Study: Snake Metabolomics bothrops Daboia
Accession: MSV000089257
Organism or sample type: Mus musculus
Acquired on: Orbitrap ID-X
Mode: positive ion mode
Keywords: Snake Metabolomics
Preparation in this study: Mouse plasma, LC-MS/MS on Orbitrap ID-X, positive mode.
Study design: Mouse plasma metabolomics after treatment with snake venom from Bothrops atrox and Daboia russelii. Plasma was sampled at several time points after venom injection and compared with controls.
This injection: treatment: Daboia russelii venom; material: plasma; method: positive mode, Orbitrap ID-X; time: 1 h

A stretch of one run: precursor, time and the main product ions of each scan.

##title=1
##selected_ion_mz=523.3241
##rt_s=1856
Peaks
86.0967/0.14
87.1000/0.02
125.0000/0.09
184.0733/1.00
185.0768/0.18
523.3231/0.50
END

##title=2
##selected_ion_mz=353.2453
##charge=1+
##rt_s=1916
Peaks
69.0701/0.14
73.0397/0.08
77.0086/0.14
81.0701/0.10
97.1012/0.11
135.0750/0.09
152.1929/0.08
153.0593/0.09
160.8587/0.10
299.1592/0.09
325.2057/0.12
353.2449/1.00
END

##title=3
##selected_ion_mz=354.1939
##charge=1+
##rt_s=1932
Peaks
116.9721/0.72
116.9846/0.50
131.0003/0.54
143.0003/0.45
145.0159/0.33
157.0159/0.25
158.9951/0.29
170.9953/0.22
173.0108/0.48
174.9901/1.00
177.0058/0.39
181.0522/0.17
185.0107/0.21
187.0266/0.20
189.0057/0.98
191.0213/0.24
195.0677/0.14
203.0215/0.22
209.0836/0.16
313.1677/0.22
331.1783/0.44
349.1887/0.33
END

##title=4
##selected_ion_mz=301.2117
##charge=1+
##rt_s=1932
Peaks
97.0263/0.05
152.0780/0.05
276.3231/0.05
279.8293/0.05
287.0185/0.05
301.2119/1.00
END

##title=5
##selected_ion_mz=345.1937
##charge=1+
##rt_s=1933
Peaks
116.9846/0.34
131.0003/0.49
143.0003/0.30
145.0158/0.36
149.0108/0.12
157.0159/0.27
159.0315/0.11
167.0368/0.12
171.0317/0.14
173.0109/0.27
174.9902/0.75
177.0059/0.34
181.0524/0.13
185.0110/0.13
187.0266/0.12
189.0058/1.00
191.0215/0.26
203.0216/0.38
313.1684/0.14
331.1789/0.22
335.2482/0.34
345.1956/0.21
END

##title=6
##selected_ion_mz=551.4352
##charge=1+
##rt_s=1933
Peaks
104.1071/0.03
295.1949/0.24
313.2052/1.00
327.2210/0.06
331.2158/0.34
345.2315/0.03
551.4349/0.04
END

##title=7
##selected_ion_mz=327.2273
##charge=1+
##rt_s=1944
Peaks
91.0542/0.03
125.9937/0.02
133.0596/0.02
146.1940/0.02
183.0914/0.04
191.0218/0.02
199.0868/0.02
211.0867/0.05
213.7754/0.02
299.2125/0.02
313.2049/0.04
327.2273/1.00
END

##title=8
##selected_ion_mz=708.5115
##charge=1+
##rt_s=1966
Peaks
327.0804/0.24
383.1436/0.39
439.2065/0.50
495.2046/0.02
495.2252/0.02
495.2694/0.98
496.2734/0.03
551.3326/0.47
607.3956/0.60
608.3999/0.02
663.3924/0.02
663.4581/1.00
664.4604/0.05
708.5152/0.06
END

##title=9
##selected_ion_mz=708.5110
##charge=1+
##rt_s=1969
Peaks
251.0481/0.03
327.0806/0.23
328.0839/0.13
383.1437/0.30
384.1471/0.27
439.2066/0.32
440.2101/0.38
495.2697/0.44
496.2731/0.73
551.3328/0.13
552.3362/0.35
607.3956/0.13
608.3992/0.55
663.4585/0.10
664.3646/0.02
664.4621/1.00
END

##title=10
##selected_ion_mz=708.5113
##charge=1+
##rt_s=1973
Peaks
251.0484/0.03
327.0806/0.31
383.1437/0.51
439.2067/0.59
495.2047/0.02
495.2257/0.02
495.2697/1.00
496.2730/0.03
551.3328/0.43
607.3958/0.57
608.3991/0.02
663.4584/0.88
664.4623/0.04
708.5164/0.07
END

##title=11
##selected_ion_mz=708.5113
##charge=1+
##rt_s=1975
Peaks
251.0485/0.03
327.0805/0.27
383.1437/0.43
439.2066/0.55
495.2047/0.02
495.2254/0.02
495.2696/0.98
496.2728/0.04
551.3328/0.45
607.3958/0.58
608.3994/0.03
663.3580/0.02
663.4583/1.00
664.4619/0.05
708.5162/0.07
END

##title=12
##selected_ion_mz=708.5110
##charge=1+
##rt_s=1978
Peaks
251.0486/0.02
327.0805/0.26
383.1438/0.43
439.2066/0.53
495.2050/0.02
495.2253/0.02
495.2696/1.00
496.2727/0.04
551.3328/0.44
552.3357/0.02
607.3958/0.60
608.3998/0.03
663.4583/0.91
664.4620/0.04
708.5164/0.07
END

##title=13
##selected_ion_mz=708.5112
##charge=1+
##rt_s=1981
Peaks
251.0483/0.02
327.0804/0.25
383.1434/0.38
439.2064/0.51
495.2044/0.02
495.2693/1.00
496.2726/0.04
551.3325/0.44
607.3953/0.57
608.3984/0.02
663.4579/0.92
664.4623/0.04
708.5159/0.08
END

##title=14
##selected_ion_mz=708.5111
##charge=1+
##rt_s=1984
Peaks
251.0483/0.03
327.0805/0.27
383.1435/0.44
439.2066/0.56
495.2044/0.02
495.2259/0.03
495.2696/1.00
496.2733/0.03
551.3327/0.41
607.3957/0.53
608.3995/0.02
663.3560/0.02
663.4581/0.83
664.4618/0.03
708.5158/0.07
END

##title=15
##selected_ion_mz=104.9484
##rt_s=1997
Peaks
51.0808/0.02
59.0685/1.00
72.9373/0.13
73.0536/0.03
77.0791/0.06
83.9555/0.03
90.9479/0.07
91.0562/0.13
END

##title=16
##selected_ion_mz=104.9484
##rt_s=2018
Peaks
57.9350/0.03
58.9428/0.05
58.9734/0.02
59.0684/1.00
72.9373/0.21
77.0791/0.06
90.1255/0.02
90.9478/0.18
91.0562/0.14
END

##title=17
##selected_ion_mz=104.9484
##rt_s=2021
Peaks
55.9346/0.04
56.9423/0.06
57.9350/0.03
58.9427/0.03
59.0685/1.00
62.9738/0.02
63.9240/0.02
72.9373/0.38
77.0790/0.06
90.9479/0.27
91.0563/0.15
95.0493/0.03
97.0997/0.02
END

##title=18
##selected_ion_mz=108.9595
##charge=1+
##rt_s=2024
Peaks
60.9866/0.23
67.0544/0.08
76.9282/0.15
78.9972/0.42
93.0130/0.08
94.0618/0.06
97.0078/1.00
99.0034/0.88
END

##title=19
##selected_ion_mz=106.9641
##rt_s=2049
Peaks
57.9349/0.17
58.9428/0.14
59.0686/0.05
60.9383/0.07
60.9866/0.16
61.0841/0.14
71.0135/0.05
76.9534/0.05
78.9972/0.30
83.8949/0.04
85.9643/0.04
93.0130/0.08
93.9561/0.06
95.0493/0.05
97.0078/1.00
END

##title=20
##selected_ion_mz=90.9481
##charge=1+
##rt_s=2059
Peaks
55.9346/0.19
57.9350/0.10
58.9428/0.07
59.9305/0.03
72.9373/1.00
90.9479/0.81
END

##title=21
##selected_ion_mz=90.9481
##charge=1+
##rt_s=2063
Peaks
55.9345/0.18
57.9349/0.06
58.9428/0.05
59.9305/0.03
72.9373/1.00
90.9479/0.74
END

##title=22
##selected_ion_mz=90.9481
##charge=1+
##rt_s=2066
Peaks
55.9346/0.14
57.9350/0.06
58.9428/0.05
59.9304/0.03
72.9373/1.00
90.9479/0.79
END

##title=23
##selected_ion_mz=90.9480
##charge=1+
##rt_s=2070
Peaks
55.9346/0.16
57.9350/0.07
58.9428/0.03
59.9305/0.03
72.9373/1.00
90.9479/0.75
END

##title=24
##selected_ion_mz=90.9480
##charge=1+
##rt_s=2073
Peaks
55.9346/0.16
57.9350/0.07
58.9428/0.04
72.9373/1.00
75.9455/0.02
90.9479/0.80
END

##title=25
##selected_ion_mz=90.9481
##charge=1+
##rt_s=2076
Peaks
55.9345/0.16
57.9350/0.04
58.9428/0.03
72.9373/1.00
90.9479/0.78
END

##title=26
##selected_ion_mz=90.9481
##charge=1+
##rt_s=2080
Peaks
55.9346/0.18
57.9350/0.06
58.9428/0.03
59.9304/0.03
72.9373/1.00
90.9479/0.86
END

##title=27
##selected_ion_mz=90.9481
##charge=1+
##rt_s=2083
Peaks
55.9345/0.14
57.9349/0.02
58.9428/0.04
59.9305/0.03
72.9373/1.00
90.9479/0.81
END

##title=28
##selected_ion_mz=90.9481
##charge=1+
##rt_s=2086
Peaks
55.9346/0.17
57.9352/0.04
58.9429/0.04
72.9373/1.00
90.9479/0.75
END

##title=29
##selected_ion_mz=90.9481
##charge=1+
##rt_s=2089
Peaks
55.9345/0.16
57.9350/0.04
58.9429/0.03
59.9304/0.03
72.9373/1.00
75.9457/0.02
90.9479/0.83
END

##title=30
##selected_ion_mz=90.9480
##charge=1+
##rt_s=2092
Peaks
55.9345/0.15
57.9350/0.03
58.9429/0.02
72.9373/1.00
90.9479/0.70
END

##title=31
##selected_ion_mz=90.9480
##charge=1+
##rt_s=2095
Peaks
55.9346/0.16
57.9350/0.03
59.9304/0.02
72.9373/1.00
90.9479/0.79
END

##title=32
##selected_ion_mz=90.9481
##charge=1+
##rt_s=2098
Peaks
55.9346/0.14
57.9350/0.04
58.9428/0.02
72.9373/1.00
90.9479/0.68
END

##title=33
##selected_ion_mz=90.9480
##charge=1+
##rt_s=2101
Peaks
55.9345/0.14
57.9350/0.05
58.9428/0.05
59.9305/0.03
72.9373/1.00
90.9479/0.76
END

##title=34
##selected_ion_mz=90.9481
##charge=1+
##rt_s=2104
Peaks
55.9346/0.14
57.9351/0.04
59.9305/0.03
72.9373/1.00
90.9479/0.80
END

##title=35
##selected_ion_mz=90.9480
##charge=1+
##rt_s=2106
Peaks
55.9346/0.16
58.9428/0.02
59.9304/0.03
72.9373/1.00
75.9456/0.02
84.9255/0.02
90.9479/0.91
END

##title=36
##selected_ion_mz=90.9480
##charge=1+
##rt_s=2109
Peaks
55.9346/0.15
57.9349/0.03
58.9428/0.02
59.9304/0.03
72.9373/1.00
90.9479/0.80
END

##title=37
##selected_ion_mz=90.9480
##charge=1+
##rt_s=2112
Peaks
55.9346/0.14
57.9350/0.04
72.9373/1.00
90.9479/0.73
END

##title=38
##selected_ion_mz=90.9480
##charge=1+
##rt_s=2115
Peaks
55.9346/0.11
57.9350/0.03
58.9426/0.02
72.9373/1.00
72.9901/0.02
90.9478/0.77
END

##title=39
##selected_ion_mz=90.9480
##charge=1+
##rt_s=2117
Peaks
55.9346/0.18
57.9350/0.05
59.9304/0.03
65.0387/0.03
72.9373/1.00
85.9635/0.02
87.9620/0.02
90.9479/0.75
END

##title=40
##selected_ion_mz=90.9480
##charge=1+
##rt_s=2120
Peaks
55.9345/0.18
57.9350/0.03
65.0185/0.02
66.0894/0.02
72.9373/1.00
90.9479/0.78
END

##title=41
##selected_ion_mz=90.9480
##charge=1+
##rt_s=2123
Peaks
55.9346/0.14
57.9350/0.02
72.9373/1.00
90.9479/0.81
END

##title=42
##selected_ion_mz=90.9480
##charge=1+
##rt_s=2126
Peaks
55.9345/0.13
57.9349/0.04
58.9428/0.06
59.9304/0.03
66.9551/0.03
68.0913/0.02
72.9373/1.00
78.9270/0.02
90.9479/0.83
END

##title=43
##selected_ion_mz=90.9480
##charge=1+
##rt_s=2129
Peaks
53.0622/0.03
55.9346/0.18
57.9349/0.04
59.9306/0.04
72.0705/0.03
72.9373/1.00
90.9478/0.78
END

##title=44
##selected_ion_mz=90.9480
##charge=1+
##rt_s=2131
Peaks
55.9345/0.13
57.9350/0.03
69.9672/0.03
72.9373/1.00
90.9479/0.78
END

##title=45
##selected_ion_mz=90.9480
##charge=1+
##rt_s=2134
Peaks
55.9346/0.18
57.9349/0.04
58.9427/0.04
66.9562/0.03
72.9373/1.00
90.9479/0.91
END

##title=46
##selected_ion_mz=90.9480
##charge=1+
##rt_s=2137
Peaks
55.9346/0.13
57.9350/0.04
58.9428/0.05
65.0388/0.03
72.8953/0.03
72.9373/1.00
82.0843/0.03
90.9479/0.79
END

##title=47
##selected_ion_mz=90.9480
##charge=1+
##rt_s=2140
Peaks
51.0392/0.02
55.9346/0.14
57.9350/0.05
65.0387/0.02
72.9373/1.00
90.9479/0.64
END

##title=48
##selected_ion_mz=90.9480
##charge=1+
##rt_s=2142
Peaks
55.9346/0.12
57.9350/0.04
58.9428/0.05
72.9373/1.00
90.9479/0.78
END

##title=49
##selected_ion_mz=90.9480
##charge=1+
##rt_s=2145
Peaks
50.9560/0.02
55.9346/0.12
57.9349/0.04
65.0388/0.05
72.9373/1.00
77.0776/0.03
90.9479/0.69
END

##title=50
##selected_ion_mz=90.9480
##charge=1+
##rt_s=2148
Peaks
54.9194/0.03
55.9345/0.15
57.9350/0.05
72.9373/1.00
82.0161/0.03
82.9479/0.03
90.9478/0.64
END

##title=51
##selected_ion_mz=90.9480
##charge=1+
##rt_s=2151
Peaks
55.9346/0.13
57.9350/0.05
59.9303/0.04
72.9373/1.00
90.9479/0.72
END

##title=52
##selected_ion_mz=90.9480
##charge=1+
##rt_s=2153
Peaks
55.9346/0.15
57.9350/0.05
58.9427/0.05
72.9373/1.00
90.9479/0.76
END

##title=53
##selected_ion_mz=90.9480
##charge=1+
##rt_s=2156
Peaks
55.9345/0.18
57.9350/0.06
59.9304/0.04
62.9157/0.03
72.9373/1.00
90.9479/0.88
END

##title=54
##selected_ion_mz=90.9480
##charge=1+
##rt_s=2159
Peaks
55.9345/0.12
57.9350/0.03
58.9428/0.05
72.9373/1.00
80.9642/0.03
88.1224/0.03
90.9478/0.82
END
